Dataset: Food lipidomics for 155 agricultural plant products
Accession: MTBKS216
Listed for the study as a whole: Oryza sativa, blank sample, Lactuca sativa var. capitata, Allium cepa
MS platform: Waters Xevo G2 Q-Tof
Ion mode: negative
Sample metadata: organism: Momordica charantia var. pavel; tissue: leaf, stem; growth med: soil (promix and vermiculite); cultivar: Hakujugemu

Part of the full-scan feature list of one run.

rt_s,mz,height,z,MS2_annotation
10,197.8079,9.3e2,-,
15,341.1071,1.1e3,-,
15,303.0928,1.9e3,-,
15,158.9782,1.1e3,-,
16,128.9595,1.2e3,-,
16,134.0470,1.8e3,-,
16,579.1372,9.1e2,-,
17,129.0186,1.4e3,-,
17,112.9872,3.6e3,1,
17,447.0952,1.9e3,-,
18,173.0088,1.1e4,1,
18,142.9979,6.0e3,1,
18,347.0278,1.9e3,-,
18,219.0512,1.1e3,-,
19,492.2196,7.9e2,-,
20,178.8413,1.6e3,-,
20,463.0898,1.4e3,-,
20,447.2192,7.8e2,-,
21,447.0891,8.1e2,-,
21,493.2289,1.1e3,-,
22,109.0400,9.8e2,-,
23,176.8435,1.1e3,-,
25,180.9237,1.0e3,-,
25,180.8402,7.9e2,-,
31,841.4585,1.5e3,-,
33,180.8384,7.7e2,-,
33,221.8427,1.1e3,-,
35,219.8458,1.2e3,-,
38,109.0391,9.2e2,-,
40,696.3999,1.0e3,-,
40,679.4069,3.6e3,1,
41,885.4915,9.2e2,-,
42,221.8395,7.8e2,-,
43,176.8405,9.0e2,-,
43,109.0406,7.9e2,-,
46,221.8398,7.8e2,-,
48,219.8454,1.3e3,-,
49,176.8419,9.6e2,-,
54,835.4475,1.5e3,1,
56,221.8425,7.8e2,-,
57,836.4463,1.1e3,-,
60,677.3884,1.2e3,-,
64,176.8412,1.1e3,-,
66,109.0393,9.2e2,-,
68,219.8447,1.4e3,-,
68,178.8415,1.5e3,1,
72,100.9325,1.1e3,-,
73,176.8423,1.1e3,-,
74,221.8426,9.0e2,-,
76,197.8076,1.0e3,-,
76,219.8453,1.5e3,-,
79,176.8422,9.9e2,-,
79,562.3149,1.2e3,-,
80,257.8182,8.8e2,-,
82,474.2629,1.7e3,1,
91,221.8406,1.1e3,-,
92,559.3124,1.1e3,-,
92,197.8048,8.2e2,-,
94,219.8451,1.1e3,-,
96,180.8389,8.7e2,-,
103,255.8238,9.2e2,-,
107,197.8084,1.1e3,-,
108,221.8421,9.8e2,-,
110,485.2819,1.1e4,1,
115,219.8453,1.4e3,-,
116,540.3322,1.1e3,1,
117,452.2797,2.5e3,-,
117,109.0405,1.1e3,-,
120,197.8094,1.1e3,-,
123,221.8451,9.1e2,-,
124,158.9762,1.0e3,-,
127,219.8438,9.9e2,-,
128,197.8049,8.1e2,-,
129,176.8414,8.3e2,-,
129,197.8074,1.1e3,-,
130,195.8098,9.3e2,-,
131,610.3722,1.0e4,1,
131,493.2927,2.4e3,1,
131,550.3509,1.2e3,-,
132,627.3614,8.1e2,-,
134,221.8418,8.1e2,-,
134,176.8452,8.1e2,-,
135,611.3698,1.2e3,-,
140,197.8090,1.1e3,-,
141,109.0404,7.9e2,-,
141,753.4424,2.2e3,1,
141,770.4403,1.1e3,-,
141,743.4094,8.6e2,-,
143,176.8429,1.1e3,-,
145,277.2170,1.5e3,1,
145,195.8101,1.1e3,-,
145,109.0406,9.5e2,-,
146,219.8431,1.4e3,-,
146,782.4577,1.2e3,1,
147,635.3874,8.1e2,-,
148,645.4149,3.1e3,1,
149,636.4143,9.1e2,-,
149,178.8419,1.6e3,-,
153,652.4198,1.1e3,1,
154,109.0396,1.1e3,-,
155,635.3914,9.0e2,-,
155,219.8457,1.2e3,-,
155,176.8464,8.0e2,-,
156,691.4469,8.2e2,-,
159,916.5567,1.2e3,1,
160,195.8118,8.5e2,-,
162,176.8435,8.9e2,-,
164,997.5696,1.1e3,-,
164,967.5619,2.2e3,1,
164,1013.5664,1.5e3,1,
164,1003.5363,9.2e2,1,
164,1030.5539,9.0e2,1,
165,998.5734,7.8e2,1,
168,195.8102,1.2e3,-,
168,178.8403,1.1e3,-,
168,761.4787,9.7e2,-,
168,176.8443,9.5e2,-,
168,197.8086,1.5e3,-,
169,760.4754,2.7e3,-,
169,847.4944,7.7e2,-,
173,944.5850,1.7e3,1,
173,929.6054,7.9e2,1,
174,928.5912,1.3e3,-,
174,840.5382,3.7e3,-,
174,176.8425,9.3e2,-,
174,158.9752,1.1e3,-,
174,255.2329,9.3e2,-,
174,199.8026,7.9e2,-,
175,856.5336,6.3e3,1,
176,195.8113,9.9e2,-,
176,822.5318,9.8e2,-,
177,882.5496,1.0e3,-,
177,997.5531,7.7e2,-,
178,868.5092,2.4e3,1,
178,965.4920,1.5e3,1,
178,805.5111,3.9e3,1,
178,841.4907,3.3e3,1,
178,851.5146,6.5e3,1,
178,903.4860,9.8e2,1,
179,605.4021,9.4e2,1,
179,835.5196,3.6e3,1,
179,825.4850,1.9e3,1,
179,178.8422,1.3e3,-,
179,787.4966,1.2e3,-,
179,789.5075,1.1e3,1,
180,609.3735,8.5e2,-,
180,617.4057,1.1e4,1,
180,607.3742,1.9e3,-,
184,823.4684,8.3e2,1,
185,842.5571,1.4e3,1,
185,669.4489,8.4e2,-,
185,858.5512,3.0e3,-,
186,197.8102,8.0e2,-,
186,859.5507,1.4e3,-,
186,195.8107,9.2e2,-,
187,838.5176,1.2e3,-,
188,636.4120,1.5e3,1,
188,910.5781,8.8e2,-,
189,619.4213,3.4e4,1,
189,609.3916,7.0e3,-,
189,734.4801,3.2e3,1,
189,611.3904,2.6e3,1,
189,1193.8446,9.0e2,1,
190,910.5930,1.1e3,1,
190,744.4822,1.1e3,-,
191,822.5275,3.7e3,1,
193,837.4814,8.7e4,1,
194,853.4861,1.2e4,-,
194,834.5483,8.4e3,1,
194,855.4827,2.0e3,-,
195,818.5543,4.1e3,1,
196,953.5484,4.0e3,1,
197,609.3907,1.3e3,-,
197,763.4570,1.6e3,1,
197,787.4690,1.2e3,1,
197,943.5284,9.9e2,-,
198,621.4312,1.6e3,-,
198,803.4719,8.8e2,1,
198,834.5532,2.3e3,-,
198,100.9335,1.6e3,-,
199,813.4837,6.4e3,1,
199,830.4921,1.0e3,-,
200,158.9764,1.4e3,-,
200,669.4600,7.9e2,-,
200,736.4934,2.5e3,1,
200,829.4862,2.3e3,-,
201,765.4713,4.5e3,1,
201,633.4362,1.9e3,-,
201,283.2624,1.2e3,-,
202,800.5413,1.3e3,-,C43H79NO10P-
202,621.4354,3.7e3,1,
202,824.5405,1.4e3,1,
202,801.4802,2.9e3,1,
202,197.8078,1.2e3,-,
202,739.4487,8.9e2,-,
202,195.8109,8.2e2,-,
203,967.5623,5.0e3,1,
203,984.5533,8.4e2,-,
203,839.4983,2.8e4,1,
203,979.5621,9.0e2,-,
204,818.4876,8.8e2,-,
205,855.5045,9.4e3,1,PI 36:5; C45H77O13P [M-H]-
205,957.5318,9.5e2,1,
207,955.5617,4.2e3,1,
207,973.5426,8.5e2,-,
207,805.4897,1.9e3,1,
207,972.5484,1.1e3,1,
207,998.5574,9.7e2,1,
208,178.8420,1.5e3,-,
208,945.5279,1.3e3,-,
208,180.8397,8.7e2,-,
208,730.5172,7.9e2,-,
208,829.4961,1.4e3,1,
208,808.5028,8.5e2,-,
208,865.5131,1.6e3,1,
208,669.4445,8.5e2,-,
208,800.5428,6.3e3,1,C43H79NO10P-
208,910.5762,1.2e3,-,
208,888.5949,1.2e3,1,
208,720.4697,9.7e2,-,
209,705.4500,1.2e4,1,
211,981.5777,2.4e5,1,
211,815.4974,2.0e5,1,
211,935.5742,1.5e4,-,
211,995.5930,7.3e3,-,
211,791.4935,4.7e3,1,
211,998.5687,3.9e3,1,
211,937.5773,3.4e3,-,
211,1095.5586,2.0e3,-,
213,831.5022,5.6e4,1,PI 34:3; C43H77O13P [M-H]-
213,741.4695,5.4e4,1,
215,841.5123,6.8e3,1,
215,836.5447,9.7e2,-,
218,822.5280,5.4e4,1,PC 36:6; C44H76NO8P [M+HCOO]-
218,957.5770,1.3e4,-,
218,805.5015,3.3e3,-,
218,959.5893,1.7e3,-,
219,743.4858,6.1e4,1,C40H72O10P-
219,734.4751,5.0e4,1,PE 36:6; C41H70NO8P [M-H]-
219,1487.9766,6.1e3,1,
219,746.4961,1.9e3,-,
221,707.4673,7.7e3,1,C40H68O8P-
221,794.5083,3.2e3,-,
223,983.5944,1.3e4,-,
223,756.4803,3.2e3,1,
223,798.5286,2.9e3,1,
224,765.5099,1.2e3,-,
224,446.3782,1.0e3,-,
224,851.5625,9.9e2,-,
226,712.5360,3.2e4,-,C40H75NO9 [M-H]-
226,775.5307,6.3e3,-,
226,748.5140,2.4e3,-,
226,158.9751,1.2e3,-,
228,819.5245,9.3e5,1,
228,758.5412,8.8e4,1,
228,824.5434,1.4e4,1,PC 36:5; C44H78NO8P [M+HCOO]-
228,773.5181,1.3e4,1,
228,837.5206,5.7e3,-,
228,1597.0519,3.5e3,-,
228,277.2171,2.9e3,-,
228,1521.0304,1.2e3,-,
230,683.4654,2.6e4,1,*OCC(COP(=O)(O)OC)O* with * = 2 chains; 34:3 in total; C38H69O8P [M-H]-
230,736.4910,1.4e4,-,PE 36:5; C41H72NO8P [M-H]-
230,793.5113,9.6e3,1,
230,843.5292,9.1e3,-,
230,859.5353,7.3e3,1,
230,845.5354,2.2e3,-,
230,1460.0040,1.7e3,-,
232,959.5947,9.0e4,-,
232,719.4868,8.5e4,1,
232,913.5870,6.6e3,-,
232,962.6035,4.4e3,-,
232,819.4099,2.9e3,-,
234,744.5516,1.6e3,-,
236,745.5017,4.5e4,1,PG 34:2; C40H75O10P [M-H]-
236,985.6083,5.2e3,-,
236,1557.0831,2.7e3,1,
238,800.5454,9.1e4,1,PC 34:3; C42H78NO8P [M+HCOO]-
238,721.5030,6.4e4,1,PG 32:0; C38H75O10P [M-H]-
238,1444.0141,3.0e3,-,
238,740.5246,2.6e3,-,
238,383.3543,1.5e3,1,
238,814.5536,1.5e3,-,
238,1477.0542,1.4e3,-,
238,1501.0487,1.2e3,-,
238,771.5183,1.1e3,-,
238,1446.0215,9.8e2,-,
239,712.4927,1.3e5,1,
239,821.5424,2.9e4,1,
239,1425.9878,6.4e3,-,
239,1490.0367,3.6e3,-,
239,845.5437,1.0e3,-,
239,176.8445,9.2e2,-,
241,747.5174,2.9e4,1,PG 34:1; C40H77O10P [M-H]-
241,685.4805,5.7e3,1,
241,838.5323,2.4e3,1,
241,811.5120,1.5e3,-,
241,1496.0355,1.2e3,-,
241,1461.0071,1.2e3,1,
241,1498.0327,8.9e2,-,
244,826.5581,1.0e4,1,
244,738.5074,5.5e3,1,
244,861.5408,2.0e3,-,
244,733.5031,1.5e3,-,
245,962.6080,2.0e3,-,
245,659.4623,1.5e3,1,
247,776.5434,2.4e3,-,
247,847.5539,1.8e3,1,
247,828.5738,8.5e3,1,
247,736.5078,7.9e2,-,
248,735.5186,2.0e3,-,
250,797.5419,4.4e4,1,
250,814.5381,7.6e3,1,
250,787.5105,4.0e3,1,
250,711.4981,2.8e3,-,
250,911.5218,1.3e3,-,
250,726.5078,1.3e3,1,
250,1555.0969,1.1e3,1,
250,837.5547,9.4e2,1,
251,802.5594,2.8e4,1,
251,1467.0493,2.0e3,1,
251,661.4850,1.1e3,-,
252,1500.0680,2.2e3,-,
252,1463.0292,1.4e3,1,
252,1472.0610,1.0e3,-,
254,714.5075,4.1e4,1,PE 34:2; C39H74NO8P [M-H]-
254,747.5182,3.5e4,1,PG 34:1; C40H77O10P [M-H]-
254,987.6286,2.8e3,-,
254,1496.0408,1.8e3,-,
254,1493.0721,1.4e3,1,
254,1430.0281,1.1e3,-,
254,1528.0789,8.4e2,-,
255,823.5567,1.3e4,1,
255,937.6113,5.1e3,-,
255,840.5518,2.1e3,1,
255,842.5876,1.4e3,1,
257,792.5273,7.7e2,-,
258,963.6300,1.1e3,-,
258,849.4507,9.9e2,1,
258,1501.0860,9.1e2,1,
259,749.5328,2.8e4,1,PG 34:0; C40H79O10P [M-H]-
259,560.4795,1.9e3,-,
259,1498.0734,8.3e2,1,
259,712.4899,7.9e2,-,
261,746.5710,2.6e3,1,
262,828.5751,2.5e4,1,
262,1524.1050,8.6e2,-,
263,740.5231,1.4e4,1,PE 36:3; C41H76NO8P [M-H]-
263,779.5591,1.2e3,-,
264,799.5592,4.6e3,-,
264,480.4434,3.7e3,1,
264,713.5028,1.1e3,-,
265,778.5592,2.9e3,1,
265,816.5619,1.5e3,-,
265,768.5573,1.4e3,-,
265,818.5494,9.8e2,-,
265,812.5479,9.5e2,-,
266,411.3849,6.1e3,1,
266,766.5352,8.1e2,-,
266,805.5806,2.4e3,1,
267,805.5753,2.4e3,1,
268,968.5065,6.9e3,-,
268,716.5209,2.4e3,1,
268,1318.9003,1.3e3,1,
268,1001.5383,1.2e3,-,
268,931.4925,7.7e2,-,
269,951.5111,3.5e5,1,
269,965.5282,8.2e3,1,
269,943.4856,1.2e3,1,
271,197.8079,1.2e3,-,
271,1095.3847,7.8e2,-,
272,1065.4890,6.1e3,1,
272,969.5069,4.4e3,1,
272,1002.5342,9.9e2,-,
272,195.8112,8.0e2,-,
273,990.5326,3.5e3,1,
273,941.4842,1.8e3,1,
273,1017.5383,9.7e2,-,
274,515.4330,9.5e2,-,
275,825.5702,2.4e3,1,
275,842.5749,8.4e2,1,
276,800.5422,1.3e3,-,
276,775.5530,2.3e3,1,
278,742.5371,4.6e3,1,
278,830.5899,9.0e3,1,PC 36:2; C44H84NO8P [M+HCOO]-
278,821.5627,9.4e2,-,
280,847.5818,1.1e3,1,
281,367.3595,1.7e3,1,
281,820.5601,1.1e3,-,
281,933.4998,9.1e2,-,
281,695.4990,8.8e2,-,
282,581.5267,3.3e3,1,
282,598.5144,1.5e3,-,
282,801.5598,1.1e3,-,
285,774.6001,1.8e4,1,
285,1550.2090,1.7e3,-,
285,968.5024,1.3e3,1,
285,1065.4897,1.1e3,1,
285,991.5208,1.0e3,-,
285,951.5123,2.1e4,1,
